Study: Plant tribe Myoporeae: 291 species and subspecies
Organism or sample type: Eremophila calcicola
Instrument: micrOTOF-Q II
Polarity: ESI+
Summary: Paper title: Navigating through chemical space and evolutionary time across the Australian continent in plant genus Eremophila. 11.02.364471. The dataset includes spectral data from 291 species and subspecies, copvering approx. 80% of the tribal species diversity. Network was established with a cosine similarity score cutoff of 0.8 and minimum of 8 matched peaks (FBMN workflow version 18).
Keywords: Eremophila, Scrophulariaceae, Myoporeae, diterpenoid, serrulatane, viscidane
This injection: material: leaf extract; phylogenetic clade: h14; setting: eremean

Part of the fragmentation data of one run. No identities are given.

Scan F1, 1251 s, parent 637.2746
- Major, above 50% of base peak: 581.241
- Moderate, 10-50%: 582.235
- Minor, below 10%: 635.650 583.238 582.431 581.393 525.182 469.129 393.083 267.152

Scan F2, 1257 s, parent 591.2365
- Major, above 50% of base peak: 589.236 241.198 239.239 170.198

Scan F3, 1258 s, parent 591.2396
- Major, above 50% of base peak: 589.243 293.136

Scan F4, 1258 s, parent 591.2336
- Major, above 50% of base peak: 589.307 589.256 491.325

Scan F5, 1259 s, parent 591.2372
- Major, above 50% of base peak: 589.222 483.050

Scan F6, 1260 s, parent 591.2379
- Major, above 50% of base peak: 589.239 579.957 259.194 77.049

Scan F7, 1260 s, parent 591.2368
- Major, above 50% of base peak: 589.277 531.258

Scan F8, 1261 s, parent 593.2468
- Major, above 50% of base peak: 591.253
- Minor, below 10%: 591.442

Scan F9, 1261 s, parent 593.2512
- Major, above 50% of base peak: 591.257
- Minor, below 10%: 591.528 487.223

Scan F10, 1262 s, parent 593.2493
- Major, above 50% of base peak: 591.249
- Minor, below 10%: 591.429 577.575 577.354 534.251

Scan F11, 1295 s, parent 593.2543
- Major, above 50% of base peak: 567.236 533.259

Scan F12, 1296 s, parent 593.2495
- Major, above 50% of base peak: 533.257
- Moderate, 10-50%: 591.252 534.248 533.389 192.090

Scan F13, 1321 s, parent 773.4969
- Major, above 50% of base peak: 611.462
- Moderate, 10-50%: 612.473 593.466 335.256 333.258 259.205
- Minor, below 10%: 756.521 755.567 738.455 737.484 701.429 613.481 398.258 375.256 337.262 314.232 261.226 260.197 257.200 241.216 95.089 81.078

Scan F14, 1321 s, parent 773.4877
- Major, above 50% of base peak: 612.467 611.461
- Moderate, 10-50%: 613.477 335.256 333.240 259.200
- Minor, below 10%: 755.510 738.480 737.513 701.459 594.454 334.246 313.262 303.218 273.246 261.212 184.067 175.147 159.119 133.122 131.082 121.104

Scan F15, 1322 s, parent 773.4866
- Major, above 50% of base peak: 612.461 611.465
- Moderate, 10-50%: 755.508 593.452 335.261 333.242 259.204
- Minor, below 10%: 719.500 653.478 613.479 594.517 479.355 423.312 261.218 257.184 241.282 241.197 184.069 175.168 169.121 147.113 109.111

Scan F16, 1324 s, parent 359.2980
- Major, above 50% of base peak: 109.100 97.100 95.086 85.101 83.085 71.084
- Moderate, 10-50%: 341.308 267.262 137.127 123.115 111.116 99.116 81.070 69.068 67.053
- Minor, below 10%: 342.293 285.285 97.064 72.085 70.070 57.072 53.072

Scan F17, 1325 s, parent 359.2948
- Major, above 50% of base peak: 95.086 85.100 71.085
- Moderate, 10-50%: 341.310 268.268 267.307 267.268 123.118 111.117 109.101 99.115 97.103 83.086 81.069 69.070 67.053
- Minor, below 10%: 285.281 137.133 96.092 89.055 72.086 57.074

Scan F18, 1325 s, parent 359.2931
- Major, above 50% of base peak: 109.101 95.085 85.100 71.085
- Moderate, 10-50%: 341.298 285.275 267.269 123.118 113.126 99.114 97.101 96.090 83.085 81.068 69.070 67.053
- Minor, below 10%: 268.267 249.253 151.145 111.116 75.043 72.086

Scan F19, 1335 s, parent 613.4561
- Major, above 50% of base peak: 595.463 335.255
- Moderate, 10-50%: 521.475 505.439 347.284 338.270 337.270 336.259 333.243 267.186 261.213 259.207 161.134 135.122 123.116 111.118 109.106 95.086 93.072 81.090 81.067 67.053

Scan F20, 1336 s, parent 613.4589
- Major, above 50% of base peak: 337.267 335.255 333.239 261.219
- Moderate, 10-50%: 596.474 595.456 503.352 461.315 338.297 336.256 335.331 333.293 260.188 259.204 241.224 219.241 173.133 149.128 123.123 109.101 107.088 81.064

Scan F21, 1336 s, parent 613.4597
- Major, above 50% of base peak: 335.256
- Moderate, 10-50%: 596.563 596.478 595.520 595.464 503.392 337.270 336.265 333.234 261.214 260.216 259.206 241.193 199.157 177.168 149.129 135.113 123.113 121.101 119.086 109.097 95.086

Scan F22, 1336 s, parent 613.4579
- Major, above 50% of base peak: 335.256 261.216 259.199
- Moderate, 10-50%: 596.477 595.466 521.422 503.455 503.365 475.348 433.262 349.268 337.278 336.261 333.241 287.233 260.247 161.129 149.129 147.113 109.100 95.092 81.068

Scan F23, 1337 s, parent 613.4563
- Major, above 50% of base peak: 595.465 337.276 335.255
- Moderate, 10-50%: 596.533 521.453 517.448 388.333 336.260 333.247 323.262 289.231 261.215 259.209 173.133 147.115 131.085 123.114 121.100 109.100 97.097 95.086 93.069

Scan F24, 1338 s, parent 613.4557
- Major, above 50% of base peak: 335.257
- Moderate, 10-50%: 596.455 595.485 521.425 503.352 375.334 338.268 337.281 336.265 262.240 261.221 259.205 173.133 147.114 135.117 133.098 131.084 123.114 121.102 109.103 95.085 81.069

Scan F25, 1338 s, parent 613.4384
- Major, above 50% of base peak: 595.461 337.275 335.269 261.218 259.209 241.194 123.115
- Moderate, 10-50%: 596.510 543.429 503.352 476.361 415.324 333.238 321.231 243.203 203.173 137.089 135.111 109.100 107.084 95.085 81.065

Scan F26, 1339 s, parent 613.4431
- Major, above 50% of base peak: 595.465 335.255
- Moderate, 10-50%: 596.470 522.417 521.444 503.379 337.266 336.256 335.318 333.246 311.254 261.223 259.207 233.188 202.217 173.131 149.128 147.119 133.090 109.100 81.070 69.070

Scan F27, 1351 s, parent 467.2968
- Major, above 50% of base peak: 407.252
- Moderate, 10-50%: 450.310 408.264 392.271 391.254 295.129 69.068
- Minor, below 10%: 409.254 365.210 339.198 337.177 325.177 309.145 297.150 255.100 247.166 173.096 127.106 111.112 109.100 97.100 97.070

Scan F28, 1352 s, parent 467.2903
- Major, above 50% of base peak: 407.255
- Moderate, 10-50%: 408.259 392.255 391.318 391.260 365.244 365.207 351.195 339.199 325.185 295.132 173.096 111.117 69.069
- Minor, below 10%: 450.366 450.312 447.148 337.211 323.155 297.145 269.184 255.109

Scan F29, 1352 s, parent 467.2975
- Major, above 50% of base peak: 407.264
- Moderate, 10-50%: 408.254 391.263 339.199 323.164 295.128 173.092 111.116 69.068
- Minor, below 10%: 451.313 450.309 392.274 379.284 367.220 365.226 351.188 283.133 281.136 269.188 245.162 203.166 202.201

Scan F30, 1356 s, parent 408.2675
- Major, above 50% of base peak: 176.144
- Moderate, 10-50%: 177.142
- Minor, below 10%: 295.171 161.097

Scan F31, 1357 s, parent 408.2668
- Major, above 50% of base peak: 176.142
- Minor, below 10%: 192.156 177.146 107.098

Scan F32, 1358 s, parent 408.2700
- Major, above 50% of base peak: 176.142
- Minor, below 10%: 177.144

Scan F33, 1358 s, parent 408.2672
- Major, above 50% of base peak: 176.141
- Moderate, 10-50%: 177.146
- Minor, below 10%: 166.155 160.108 69.071

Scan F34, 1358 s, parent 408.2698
- Major, above 50% of base peak: 176.143
- Minor, below 10%: 350.206 297.231 205.125 177.150 133.059 109.105

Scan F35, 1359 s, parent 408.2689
- Major, above 50% of base peak: 176.142
- Minor, below 10%: 177.146

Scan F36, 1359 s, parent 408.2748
- Major, above 50% of base peak: 176.143
- Minor, below 10%: 177.147

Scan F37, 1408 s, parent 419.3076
- Major, above 50% of base peak: 201.162
- Moderate, 10-50%: 202.169 145.099
- Minor, below 10%: 376.257 334.197 217.162 215.173 201.218 159.116

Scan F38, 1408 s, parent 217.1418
- Major, above 50% of base peak: 161.094
- Moderate, 10-50%: 175.113 162.098
- Minor, below 10%: 176.111 174.104 173.083 160.087 159.077 147.080 146.072 145.065 142.079 134.099 133.101 133.069 131.062 128.063 121.094 121.062 119.084 105.067 93.078

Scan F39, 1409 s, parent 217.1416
- Major, above 50% of base peak: 161.095
- Moderate, 10-50%: 175.109 162.099 147.079 146.074 133.105 105.069
- Minor, below 10%: 176.115 174.102 160.085 145.066 143.079 142.077 135.081 132.061 121.069 119.087 109.105

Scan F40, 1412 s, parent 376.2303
- Major, above 50% of base peak: 302.184 293.190 292.195
- Moderate, 10-50%: 275.172 257.713 210.136

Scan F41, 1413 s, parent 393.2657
- Major, above 50% of base peak: 376.254
- Moderate, 10-50%: 377.258
- Minor, below 10%: 378.269 377.376

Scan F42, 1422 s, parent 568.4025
- Major, above 50% of base peak: 476.357 338.257 145.099
- Moderate, 10-50%: 477.356 430.321 211.151 209.130 197.130 191.143 185.130 183.114 175.150 173.136 159.115 147.118 138.106 135.115 133.101 131.090 121.098 119.086 107.088

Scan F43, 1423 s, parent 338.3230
- Major, above 50% of base peak: 97.102 83.085 69.070
- Moderate, 10-50%: 149.134 135.119 128.107 125.096 121.102 114.091 111.116 111.080 109.100 100.075 97.065 95.086 93.071 86.059 85.103 81.070 72.081 71.086 67.054

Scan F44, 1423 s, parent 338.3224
- Major, above 50% of base peak: 97.101 83.086 81.069 69.069
- Moderate, 10-50%: 149.130 139.111 135.120 128.108 125.094 123.117 121.100 114.091 111.116 111.079 109.101 100.076 97.065 95.084 93.069 86.061 85.100 71.085

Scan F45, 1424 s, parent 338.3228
- Major, above 50% of base peak: 97.101 83.085 69.069
- Moderate, 10-50%: 149.132 142.123 139.114 135.116 128.105 125.094 123.115 121.102 114.092 111.115 111.080 109.100 100.076 97.065 95.085 93.070 85.101 81.070 71.085

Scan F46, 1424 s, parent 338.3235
- Major, above 50% of base peak: 97.100 83.085 71.085 69.069
- Moderate, 10-50%: 149.133 142.120 139.111 135.117 128.107 125.096 123.119 121.104 114.091 111.116 111.080 109.103 100.074 95.085 86.060 85.100 81.070 67.054

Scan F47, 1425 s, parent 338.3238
- Major, above 50% of base peak: 97.100 95.085 83.085 69.070
- Moderate, 10-50%: 156.136 149.130 139.110 135.116 128.105 125.094 123.114 121.101 114.092 111.115 111.080 109.101 100.077 97.062 86.060 85.100 81.070 71.086

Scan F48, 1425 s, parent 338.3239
- Major, above 50% of base peak: 97.100 83.086 69.069
- Moderate, 10-50%: 163.148 139.113 135.117 128.105 125.131 125.096 121.102 114.095 111.116 109.100 107.087 100.075 97.064 95.086 93.070 86.058 85.100 81.071 71.084

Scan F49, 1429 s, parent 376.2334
- Major, above 50% of base peak: 302.187
- Moderate, 10-50%: 293.182 292.200

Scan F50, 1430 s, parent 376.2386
- Major, above 50% of base peak: 302.189 294.188 292.198
- Moderate, 10-50%: 253.180

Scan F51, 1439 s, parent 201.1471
- Major, above 50% of base peak: 145.100 143.085 131.086 105.070
- Moderate, 10-50%: 159.117 158.108 157.106 144.090 130.077 129.070 119.084 117.069 116.062 115.056 91.054 81.069 79.055 69.069 67.052
- Minor, below 10%: 128.063 103.052 93.071

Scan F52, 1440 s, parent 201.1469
- Major, above 50% of base peak: 145.100 131.084 105.069 91.053
- Moderate, 10-50%: 159.118 158.107 157.103 146.102 144.092 143.084 133.099 130.076 129.068 128.062 119.085 117.069 115.053 106.075 95.085 81.070 79.054 69.068

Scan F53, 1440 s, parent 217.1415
- Major, above 50% of base peak: 161.095
- Moderate, 10-50%: 175.112 162.099 160.085 147.082 146.071 133.100 121.066 105.070
- Minor, below 10%: 176.120 174.100 173.102 159.084 157.099 143.086 142.077 141.083 133.061 119.085 93.067 91.052 71.083

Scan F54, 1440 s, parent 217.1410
- Major, above 50% of base peak: 161.096
- Moderate, 10-50%: 175.111 162.099 159.081 147.080 146.073 133.101 121.065 105.069
- Minor, below 10%: 174.101 173.097 160.089 157.102 148.085 145.100 135.079 133.058 131.087 128.059 107.050 93.072 91.057

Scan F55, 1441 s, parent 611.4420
- Major, above 50% of base peak: 335.263 333.243 259.201
- Moderate, 10-50%: 593.458 593.413 407.292 365.300 260.203 231.194 189.163 183.106 149.153 147.114 135.113 121.103 108.087 107.102

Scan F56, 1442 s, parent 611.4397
- Major, above 50% of base peak: 593.455 335.303 335.259 333.239 261.221 259.204
- Moderate, 10-50%: 501.358 427.316 410.385 334.276 315.234 262.219 260.217 257.185 199.151 177.157 173.130 145.100 133.102 121.101 109.102 95.088

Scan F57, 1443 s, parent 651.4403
- Major, above 50% of base peak: 651.447
- Minor, below 10%: 616.021

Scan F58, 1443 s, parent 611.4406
- Major, above 50% of base peak: 335.254 333.243 259.207
- Moderate, 10-50%: 594.471 593.453 541.389 409.299 387.785 336.257 334.250 261.209 260.205 231.217 185.131 149.154 147.116 145.103 135.113 133.097 121.102 107.080 69.067

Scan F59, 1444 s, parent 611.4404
- Major, above 50% of base peak: 335.258 333.242 259.208 241.200 133.100
- Moderate, 10-50%: 594.436 593.452 391.312 337.262 336.263 331.234 261.243 260.212 243.211 190.170 159.117 147.115 121.101 109.103 107.085 95.084 81.071

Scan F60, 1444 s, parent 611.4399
- Major, above 50% of base peak: 333.237 259.209
- Moderate, 10-50%: 593.470 520.664 519.565 519.406 409.268 337.274 336.256 335.258 260.211 241.187 231.271 175.152 147.115 133.107 121.101 119.092 107.088 96.087 95.085 81.071

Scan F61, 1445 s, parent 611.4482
- Major, above 50% of base peak: 335.252 333.241 259.202 135.118
- Moderate, 10-50%: 594.547 541.386 407.288 336.249 335.318 283.217 261.221 229.226 213.165 187.155 161.127 159.117 147.123 109.101 107.085 95.083 93.073 81.068

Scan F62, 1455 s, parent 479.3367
- Major, above 50% of base peak: 477.316 427.505 283.211 113.151

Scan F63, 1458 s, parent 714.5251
- Major, above 50% of base peak: 696.546 534.485
- Moderate, 10-50%: 697.537 535.486 518.486 517.482 516.479 504.473 280.262 262.248
- Minor, below 10%: 698.546 536.488 519.478 505.484 398.255 347.256 272.252 263.258 245.219 120.107
